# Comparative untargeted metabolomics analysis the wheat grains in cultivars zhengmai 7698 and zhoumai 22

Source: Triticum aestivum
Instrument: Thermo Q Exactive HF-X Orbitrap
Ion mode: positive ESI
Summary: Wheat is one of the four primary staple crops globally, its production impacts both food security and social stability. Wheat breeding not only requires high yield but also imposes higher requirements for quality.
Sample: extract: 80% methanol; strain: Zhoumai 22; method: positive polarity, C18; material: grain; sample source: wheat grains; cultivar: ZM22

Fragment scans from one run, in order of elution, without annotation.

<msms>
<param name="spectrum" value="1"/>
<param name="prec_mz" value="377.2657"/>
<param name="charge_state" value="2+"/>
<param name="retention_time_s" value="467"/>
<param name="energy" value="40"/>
<mzs>377.266 345.240 216.958 313.213 57.071 71.086 56.965 98.976 283.195 232.929 339.192 85.102 97.028 158.997</mzs>
<intensities>100 34 18 13 12 8 7 7 6 6 6 5 5 5</intensities>
</msms>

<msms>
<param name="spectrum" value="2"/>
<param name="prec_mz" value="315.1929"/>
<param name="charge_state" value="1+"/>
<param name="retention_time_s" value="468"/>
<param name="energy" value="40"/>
<mzs>315.193 84.960 284.153 256.158 302.164 274.169 301.060 215.151 102.970 238.149 56.965 232.930 300.966 285.029</mzs>
<intensities>100 27 27 15 13 10 6 5 2 2 1 1 1 1</intensities>
</msms>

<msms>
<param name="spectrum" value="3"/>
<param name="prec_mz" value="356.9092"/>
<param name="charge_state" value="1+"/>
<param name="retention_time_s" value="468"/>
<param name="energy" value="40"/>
<mzs>90.977 288.922 220.935 320.256 91.058 73.047 311.189 287.008 300.945 321.259 300.988 270.976 62.982 283.130</mzs>
<intensities>100 71 49 17 13 12 10 9 7 5 5 4 4 4</intensities>
</msms>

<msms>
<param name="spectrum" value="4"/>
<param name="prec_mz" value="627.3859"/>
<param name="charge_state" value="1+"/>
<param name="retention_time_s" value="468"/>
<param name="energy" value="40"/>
<mzs>627.386 300.955 351.183 97.972</mzs>
<intensities>100 20 6 4</intensities>
</msms>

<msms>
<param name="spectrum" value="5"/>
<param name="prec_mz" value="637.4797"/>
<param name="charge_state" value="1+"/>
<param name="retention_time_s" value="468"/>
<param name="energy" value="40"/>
<mzs>637.483 217.046 217.073 300.948 593.228 140.964 624.335 154.023</mzs>
<intensities>100 17 8 6 3 3 3 3</intensities>
</msms>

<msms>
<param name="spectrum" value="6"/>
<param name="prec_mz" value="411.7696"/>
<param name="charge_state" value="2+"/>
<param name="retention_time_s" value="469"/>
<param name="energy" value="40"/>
<mzs>319.194 339.221 86.097 337.205 504.344 502.329 321.210 215.992 163.016 380.212 125.000 505.351 320.198 503.334</mzs>
<intensities>100 81 71 70 62 55 49 30 23 22 21 16 15 14</intensities>
</msms>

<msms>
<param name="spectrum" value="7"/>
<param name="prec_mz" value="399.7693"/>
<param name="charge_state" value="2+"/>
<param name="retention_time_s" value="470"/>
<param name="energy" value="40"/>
<mzs>339.221 478.329 86.097 321.210 479.333 56.966 125.000 163.016 319.194 340.223 214.627 313.205 320.199 337.204</mzs>
<intensities>100 92 64 59 36 21 21 20 18 18 16 16 14 13</intensities>
</msms>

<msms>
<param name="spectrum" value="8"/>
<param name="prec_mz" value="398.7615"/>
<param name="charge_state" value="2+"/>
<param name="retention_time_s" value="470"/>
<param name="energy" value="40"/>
<mzs>478.328 319.194 86.097 337.205 339.221 321.210 163.015 479.332 56.965 125.000 313.204 320.198 262.922 64.978</mzs>
<intensities>100 84 60 56 46 30 20 19 19 18 16 14 13 13</intensities>
</msms>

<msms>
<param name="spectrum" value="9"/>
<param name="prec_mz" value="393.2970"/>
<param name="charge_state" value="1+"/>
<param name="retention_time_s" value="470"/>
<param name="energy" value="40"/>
<mzs>217.275 377.760</mzs>
<intensities>100 45</intensities>
</msms>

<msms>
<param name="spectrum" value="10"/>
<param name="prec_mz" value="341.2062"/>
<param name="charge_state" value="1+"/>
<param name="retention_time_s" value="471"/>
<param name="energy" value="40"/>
<mzs>341.206 62.982 323.196 327.185 216.274 309.174 90.977</mzs>
<intensities>100 6 5 2 1 1 1</intensities>
</msms>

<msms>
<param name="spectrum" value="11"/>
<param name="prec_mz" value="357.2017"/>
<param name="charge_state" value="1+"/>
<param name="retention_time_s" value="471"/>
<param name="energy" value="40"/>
<mzs>357.201 90.977 288.922 220.934 73.047 62.982 91.058 311.189 215.115 217.082 287.008 215.154 321.260 339.190</mzs>
<intensities>100 60 38 33 10 9 8 8 5 5 5 4 4 4</intensities>
</msms>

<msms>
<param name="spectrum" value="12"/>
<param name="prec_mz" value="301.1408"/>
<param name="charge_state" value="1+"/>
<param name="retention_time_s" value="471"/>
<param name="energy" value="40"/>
<mzs>301.141 245.079</mzs>
<intensities>100 2</intensities>
</msms>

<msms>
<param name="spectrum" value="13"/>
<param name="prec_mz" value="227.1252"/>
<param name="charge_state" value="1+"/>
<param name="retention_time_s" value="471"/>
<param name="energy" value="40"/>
<mzs>90.977 227.126 158.964 216.039</mzs>
<intensities>100 20 18 2</intensities>
</msms>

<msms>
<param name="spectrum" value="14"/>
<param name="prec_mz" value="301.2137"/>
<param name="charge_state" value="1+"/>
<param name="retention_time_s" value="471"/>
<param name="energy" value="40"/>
<mzs>301.214 214.096 245.079 214.122</mzs>
<intensities>100 43 24 10</intensities>
</msms>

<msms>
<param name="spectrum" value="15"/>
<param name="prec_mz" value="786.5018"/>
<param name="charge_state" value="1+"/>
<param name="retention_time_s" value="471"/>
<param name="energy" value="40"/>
<mzs>184.074 786.497 461.204 463.219 124.938 86.097 125.000 185.077 186.078 142.948 87.100 198.975 60.081 430.206</mzs>
<intensities>100 40 36 32 32 25 18 17 7 7 4 3 3 3</intensities>
</msms>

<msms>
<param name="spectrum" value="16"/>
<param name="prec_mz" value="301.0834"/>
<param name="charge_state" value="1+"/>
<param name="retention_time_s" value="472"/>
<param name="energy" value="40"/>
<mzs>301.081 245.079</mzs>
<intensities>100 3</intensities>
</msms>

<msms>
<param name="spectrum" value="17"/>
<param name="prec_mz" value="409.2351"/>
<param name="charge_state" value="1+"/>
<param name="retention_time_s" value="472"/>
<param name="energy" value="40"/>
<mzs>341.206 342.211 409.238 323.196 62.982 215.016 90.977 317.178 214.990 300.968 335.190</mzs>
<intensities>100 11 8 7 6 5 5 3 3 2 2</intensities>
</msms>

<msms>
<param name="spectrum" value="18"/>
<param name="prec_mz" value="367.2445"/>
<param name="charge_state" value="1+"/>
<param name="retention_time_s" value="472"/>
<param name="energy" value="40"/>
<mzs>335.189 367.242 317.179 353.200 336.193 349.205 56.966 110.976 128.986 318.181 358.203 84.960 339.221 354.202</mzs>
<intensities>100 49 44 21 11 10 9 8 5 5 3 3 3 2</intensities>
</msms>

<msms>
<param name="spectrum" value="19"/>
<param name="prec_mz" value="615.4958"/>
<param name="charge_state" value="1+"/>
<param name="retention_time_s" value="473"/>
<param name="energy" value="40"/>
<mzs>615.494 300.951 237.818 224.793 67.055 390.106 466.761 143.887</mzs>
<intensities>100 7 3 3 3 3 2 2</intensities>
</msms>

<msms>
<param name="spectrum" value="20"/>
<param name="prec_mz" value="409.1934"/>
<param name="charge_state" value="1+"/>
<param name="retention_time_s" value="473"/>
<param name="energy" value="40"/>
<mzs>341.206 323.196 342.209 62.982 90.977</mzs>
<intensities>100 8 8 6 5</intensities>
</msms>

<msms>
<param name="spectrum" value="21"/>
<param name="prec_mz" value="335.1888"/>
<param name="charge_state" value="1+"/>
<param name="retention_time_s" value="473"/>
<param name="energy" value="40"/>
<mzs>206.115 317.177 195.099 247.130 321.211 207.099 56.966 217.868 110.975 175.110 84.960 90.977 94.027 151.097</mzs>
<intensities>100 60 35 23 19 18 17 16 13 8 8 7 7 6</intensities>
</msms>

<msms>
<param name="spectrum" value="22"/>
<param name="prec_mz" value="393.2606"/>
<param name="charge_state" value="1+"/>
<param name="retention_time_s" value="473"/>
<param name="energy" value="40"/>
<mzs>393.260 300.949 300.989</mzs>
<intensities>100 1 1</intensities>
</msms>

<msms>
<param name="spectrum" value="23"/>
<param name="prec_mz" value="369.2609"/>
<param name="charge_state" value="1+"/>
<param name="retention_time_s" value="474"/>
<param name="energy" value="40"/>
<mzs>369.260 341.130 172.943 154.932 56.965 216.134 136.921 323.121 190.953 337.195 359.138 80.948 355.179 311.125</mzs>
<intensities>100 8 7 6 4 4 3 2 2 2 1 1 1 1</intensities>
</msms>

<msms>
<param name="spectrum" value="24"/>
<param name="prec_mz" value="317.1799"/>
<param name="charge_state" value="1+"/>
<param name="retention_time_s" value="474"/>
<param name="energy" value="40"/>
<mzs>208.132</mzs>
<intensities>100</intensities>
</msms>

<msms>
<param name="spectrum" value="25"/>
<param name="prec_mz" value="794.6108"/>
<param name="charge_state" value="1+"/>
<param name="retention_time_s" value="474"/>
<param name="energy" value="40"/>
<mzs>794.617 198.974 300.971 484.326 300.917 591.962 255.023 347.993 75.957 74.103</mzs>
<intensities>100 14 8 4 2 2 2 2 2 2</intensities>
</msms>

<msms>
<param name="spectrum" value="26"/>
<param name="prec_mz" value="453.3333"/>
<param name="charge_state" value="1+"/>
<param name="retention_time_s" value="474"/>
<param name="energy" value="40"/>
<mzs>453.337 317.207 215.118 188.044 257.106 156.954 300.949 421.223 385.187 341.205 90.977 300.982 107.085 317.173</mzs>
<intensities>100 16 15 8 4 3 3 2 2 2 2 2 2 1</intensities>
</msms>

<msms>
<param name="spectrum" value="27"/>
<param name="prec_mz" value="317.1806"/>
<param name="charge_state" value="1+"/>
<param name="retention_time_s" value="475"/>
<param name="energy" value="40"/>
<mzs>214.156 300.982 110.975</mzs>
<intensities>100 18 17</intensities>
</msms>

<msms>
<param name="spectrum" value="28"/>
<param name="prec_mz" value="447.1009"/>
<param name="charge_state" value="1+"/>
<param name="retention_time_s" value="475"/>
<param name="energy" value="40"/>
<mzs>311.126 142.939 379.113 90.977 214.867 312.129 379.179 214.840 62.982</mzs>
<intensities>100 28 21 6 6 5 4 3 3</intensities>
</msms>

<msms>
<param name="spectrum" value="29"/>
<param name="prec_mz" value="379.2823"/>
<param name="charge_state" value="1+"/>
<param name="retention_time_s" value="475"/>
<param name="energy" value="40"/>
<mzs>311.126 142.934 379.286 312.129 142.949 347.258 215.771 351.183 352.218</mzs>
<intensities>100 23 20 10 5 5 5 3 2</intensities>
</msms>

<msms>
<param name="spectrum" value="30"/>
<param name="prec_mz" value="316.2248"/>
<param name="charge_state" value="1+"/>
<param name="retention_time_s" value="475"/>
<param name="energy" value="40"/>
<mzs>316.226 214.872 56.966 110.976 84.960 284.153 128.986 300.972 256.157 97.968 302.161 71.952 146.997 263.096</mzs>
<intensities>100 43 27 26 20 17 13 11 11 6 6 6 5 4</intensities>
</msms>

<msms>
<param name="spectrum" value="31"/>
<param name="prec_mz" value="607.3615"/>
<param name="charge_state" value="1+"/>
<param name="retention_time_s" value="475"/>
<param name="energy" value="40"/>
<mzs>311.126 142.938 300.949 300.983 493.145 312.130 223.784 60.026 375.181 62.046</mzs>
<intensities>100 24 8 6 5 5 4 4 4 3</intensities>
</msms>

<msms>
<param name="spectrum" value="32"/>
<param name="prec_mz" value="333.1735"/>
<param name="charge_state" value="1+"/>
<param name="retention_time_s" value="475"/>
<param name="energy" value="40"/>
<mzs>333.170 319.212 56.966 301.200 135.003 320.214 279.127 110.976 297.136 301.137 293.140 317.194 315.159 239.095</mzs>
<intensities>100 56 16 12 8 7 7 6 6 5 5 5 5 4</intensities>
</msms>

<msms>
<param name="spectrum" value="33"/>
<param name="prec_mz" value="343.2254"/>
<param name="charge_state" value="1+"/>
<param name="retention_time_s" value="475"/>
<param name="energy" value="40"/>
<mzs>311.126 311.189 329.200 142.938 293.179 325.210 56.966 312.130 312.192 300.981 181.050 330.202 240.233 300.937</mzs>
<intensities>100 65 59 25 21 9 8 8 7 6 5 5 4 3</intensities>
</msms>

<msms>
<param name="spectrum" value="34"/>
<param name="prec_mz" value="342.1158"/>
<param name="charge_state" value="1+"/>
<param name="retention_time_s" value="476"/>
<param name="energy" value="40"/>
<mzs>342.116 311.126 311.188 329.200 324.199 142.939 62.982 293.178 215.854 56.965 325.208 215.877 215.830 181.050</mzs>
<intensities>100 47 16 14 12 11 9 5 4 3 2 2 2 2</intensities>
</msms>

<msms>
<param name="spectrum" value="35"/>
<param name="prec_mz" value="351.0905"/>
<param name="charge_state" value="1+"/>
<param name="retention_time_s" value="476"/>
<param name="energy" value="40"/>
<mzs>351.091 319.193 337.204 90.977 282.904 56.966 62.983 220.936 333.175 300.983 218.870 322.916 84.961 239.095</mzs>
<intensities>100 62 59 30 19 11 11 8 6 6 4 4 3 3</intensities>
</msms>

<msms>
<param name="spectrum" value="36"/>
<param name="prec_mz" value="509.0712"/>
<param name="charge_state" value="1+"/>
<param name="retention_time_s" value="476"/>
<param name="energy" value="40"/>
<mzs>311.126 142.939 441.084 90.977 509.072 226.891 244.901 300.960 294.877 312.132</mzs>
<intensities>100 38 35 8 8 6 5 4 4 2</intensities>
</msms>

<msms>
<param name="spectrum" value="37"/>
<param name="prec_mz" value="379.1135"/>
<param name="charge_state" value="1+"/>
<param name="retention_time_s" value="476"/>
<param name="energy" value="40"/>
<mzs>311.126 142.939 312.130 90.977</mzs>
<intensities>100 28 6 3</intensities>
</msms>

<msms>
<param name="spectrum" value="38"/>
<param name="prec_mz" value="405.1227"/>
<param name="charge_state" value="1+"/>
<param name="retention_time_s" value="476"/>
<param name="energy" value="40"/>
<mzs>387.250 373.097 222.920 214.207 391.107 388.254 204.909</mzs>
<intensities>100 13 11 5 4 3 3</intensities>
</msms>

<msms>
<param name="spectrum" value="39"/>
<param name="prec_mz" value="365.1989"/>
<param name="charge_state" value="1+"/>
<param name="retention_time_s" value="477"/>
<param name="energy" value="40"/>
<mzs>351.184 347.258 333.174 365.203 165.091 56.966 352.188 319.262 123.080 334.178 151.075 152.083 319.211 348.261</mzs>
<intensities>100 95 70 43 23 13 10 9 8 8 7 7 6 6</intensities>
</msms>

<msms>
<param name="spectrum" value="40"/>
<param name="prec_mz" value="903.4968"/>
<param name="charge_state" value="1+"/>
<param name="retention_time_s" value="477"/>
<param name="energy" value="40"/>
<mzs>286.990 903.495 214.960 124.937 461.203 268.979 305.001 300.951 142.948</mzs>
<intensities>100 45 14 7 7 6 4 3 3</intensities>
</msms>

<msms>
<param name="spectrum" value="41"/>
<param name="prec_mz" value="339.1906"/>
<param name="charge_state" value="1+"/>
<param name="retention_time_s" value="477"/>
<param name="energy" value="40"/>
<mzs>339.190 321.181 300.964 156.928</mzs>
<intensities>100 2 1 1</intensities>
</msms>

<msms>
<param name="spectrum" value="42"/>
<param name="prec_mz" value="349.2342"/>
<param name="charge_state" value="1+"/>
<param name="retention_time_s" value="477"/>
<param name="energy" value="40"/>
<mzs>335.189 317.177 349.234 56.966 110.976 214.261 336.192 128.986 318.181 97.968 71.952 300.961 277.111</mzs>
<intensities>100 49 41 13 10 10 10 7 5 3 3 2 2</intensities>
</msms>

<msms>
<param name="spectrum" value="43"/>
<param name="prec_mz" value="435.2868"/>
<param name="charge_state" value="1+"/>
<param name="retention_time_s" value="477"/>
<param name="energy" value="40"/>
<mzs>214.784 421.227 300.977 403.217 300.942 385.166 90.977 127.922 403.092 245.902 114.888 151.882</mzs>
<intensities>100 40 22 20 15 10 9 8 7 7 7 7</intensities>
</msms>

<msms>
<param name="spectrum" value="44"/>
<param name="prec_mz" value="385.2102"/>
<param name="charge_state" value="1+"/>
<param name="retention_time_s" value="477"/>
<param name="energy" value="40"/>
<mzs>343.163 357.178 77.009 317.206 188.991 174.976 156.965 170.981 325.153 344.167 91.024 95.019 58.998 300.946</mzs>
<intensities>100 31 30 30 22 19 19 17 15 10 9 8 7 6</intensities>
</msms>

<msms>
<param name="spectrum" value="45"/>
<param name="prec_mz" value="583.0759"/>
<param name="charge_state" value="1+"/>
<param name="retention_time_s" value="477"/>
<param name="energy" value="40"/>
<mzs>311.126 379.114 142.939 90.977 447.101 215.186 226.952 335.187 158.965 215.212 317.179 300.969 311.086 311.166</mzs>
<intensities>100 51 29 25 22 21 14 14 10 8 8 7 5 5</intensities>
</msms>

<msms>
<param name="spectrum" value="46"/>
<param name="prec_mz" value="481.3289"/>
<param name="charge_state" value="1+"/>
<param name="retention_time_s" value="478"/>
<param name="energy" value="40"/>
<mzs>481.332 449.339 467.347 300.978 449.271 90.977 408.092 93.021</mzs>
<intensities>100 30 5 3 2 2 1 1</intensities>
</msms>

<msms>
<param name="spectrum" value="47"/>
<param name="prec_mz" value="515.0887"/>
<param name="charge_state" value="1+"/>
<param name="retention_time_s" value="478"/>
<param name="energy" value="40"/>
<mzs>311.126 379.114 142.939 447.103 216.966 90.977 300.967 447.166 483.309 226.953 158.964 351.181 401.155 317.209</mzs>
<intensities>100 55 28 16 13 9 5 4 3 3 3 3 2 2</intensities>
</msms>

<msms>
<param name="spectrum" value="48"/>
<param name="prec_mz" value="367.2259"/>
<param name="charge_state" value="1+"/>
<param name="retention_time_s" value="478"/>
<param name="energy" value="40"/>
<mzs>367.226 335.189 213.780 317.179 349.214 353.199 213.754 56.966 300.955 336.193 110.975 335.233 349.260 90.977</mzs>
<intensities>100 73 27 24 23 20 10 10 8 7 5 4 4 4</intensities>
</msms>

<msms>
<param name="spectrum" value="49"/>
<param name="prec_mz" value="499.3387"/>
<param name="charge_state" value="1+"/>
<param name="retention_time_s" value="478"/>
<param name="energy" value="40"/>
<mzs>499.341 226.952 90.977 158.964 300.962 455.349 311.127 256.896 238.885 481.333 274.907 80.948 302.901 135.116</mzs>
<intensities>100 38 36 16 5 4 4 3 2 2 2 2 2 2</intensities>
</msms>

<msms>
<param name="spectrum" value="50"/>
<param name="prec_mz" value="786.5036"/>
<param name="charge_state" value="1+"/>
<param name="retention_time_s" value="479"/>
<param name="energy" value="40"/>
<mzs>184.073 86.097 461.204 125.000 185.077 463.218 124.938 186.078 87.100 142.948 60.082 71.074 98.984</mzs>
<intensities>100 23 20 20 19 18 18 7 4 4 4 3 2</intensities>
</msms>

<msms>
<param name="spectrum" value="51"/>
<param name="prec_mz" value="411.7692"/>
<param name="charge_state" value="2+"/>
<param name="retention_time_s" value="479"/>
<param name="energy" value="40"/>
<mzs>319.194 339.221 504.344 86.097 337.205 502.329 321.210 163.015 125.000 320.199 503.332 505.349 340.225 338.208</mzs>
<intensities>100 81 79 76 73 71 55 25 24 18 17 17 15 13</intensities>
</msms>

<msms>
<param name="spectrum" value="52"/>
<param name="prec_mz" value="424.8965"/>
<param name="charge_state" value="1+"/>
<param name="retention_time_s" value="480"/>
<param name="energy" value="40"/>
<mzs>365.193 90.977 288.922 281.137 215.027 220.934 207.063 165.091 369.152 327.141 309.130 300.974</mzs>
<intensities>100 46 40 28 26 24 15 10 7 6 6 5</intensities>
</msms>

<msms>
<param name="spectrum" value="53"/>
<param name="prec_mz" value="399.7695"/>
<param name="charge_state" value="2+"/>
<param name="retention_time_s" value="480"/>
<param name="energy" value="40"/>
<mzs>339.221 478.329 321.210 86.097 479.332 163.016 56.966 125.000 340.224 319.195 313.205 214.621 320.198 337.204</mzs>
<intensities>100 93 60 57 35 23 20 20 17 16 14 13 12 12</intensities>
</msms>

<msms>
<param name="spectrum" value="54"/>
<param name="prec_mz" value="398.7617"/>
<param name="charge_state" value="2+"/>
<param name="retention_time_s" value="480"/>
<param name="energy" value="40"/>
<mzs>478.329 319.194 337.205 86.097 339.221 321.210 163.016 125.000 479.332 56.966 313.204 262.923 320.198 64.978</mzs>
<intensities>100 70 48 47 42 29 20 19 17 17 12 11 10 10</intensities>
</msms>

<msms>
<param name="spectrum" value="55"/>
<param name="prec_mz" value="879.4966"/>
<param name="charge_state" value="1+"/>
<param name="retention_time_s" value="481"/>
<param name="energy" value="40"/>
<mzs>286.990 879.496 283.019 124.937 461.203 268.979 305.001 142.948 300.956</mzs>
<intensities>100 40 7 5 5 5 5 3 2</intensities>
</msms>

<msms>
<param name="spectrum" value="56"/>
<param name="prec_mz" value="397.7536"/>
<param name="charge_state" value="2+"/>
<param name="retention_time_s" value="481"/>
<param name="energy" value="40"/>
<mzs>478.329 317.179 319.194 86.097 337.205 125.000 163.016 56.966 318.182 313.207 335.188 479.333 214.643 71.073</mzs>
<intensities>100 81 68 56 51 18 17 15 15 14 12 11 10 8</intensities>
</msms>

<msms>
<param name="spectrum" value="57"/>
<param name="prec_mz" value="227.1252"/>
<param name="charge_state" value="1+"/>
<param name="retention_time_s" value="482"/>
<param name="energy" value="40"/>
<mzs>90.977 158.964 227.124</mzs>
<intensities>100 19 18</intensities>
</msms>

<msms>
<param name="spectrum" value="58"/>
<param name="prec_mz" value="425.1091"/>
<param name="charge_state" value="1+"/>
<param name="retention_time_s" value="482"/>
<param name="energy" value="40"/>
<mzs>425.112 90.977 288.922 365.194 220.935 281.136 300.970 165.091 207.063 369.154 309.132 81.071 95.086 107.086</mzs>
<intensities>100 53 38 34 26 9 6 6 4 3 2 2 2 2</intensities>
</msms>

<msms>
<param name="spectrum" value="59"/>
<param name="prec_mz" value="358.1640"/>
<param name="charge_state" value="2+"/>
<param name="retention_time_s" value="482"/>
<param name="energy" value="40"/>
<mzs>358.164 147.031 277.138 257.142 131.002 275.153 156.036 320.256 149.012 228.057 98.976 293.054 158.997 95.086</mzs>
<intensities>100 20 18 16 15 15 13 11 10 8 8 7 6 5</intensities>
</msms>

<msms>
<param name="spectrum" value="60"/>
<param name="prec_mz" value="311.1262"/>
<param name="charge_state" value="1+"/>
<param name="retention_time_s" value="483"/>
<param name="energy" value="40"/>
<mzs>311.126 142.938 300.956 279.234 225.044</mzs>
<intensities>100 39 3 1 1</intensities>
</msms>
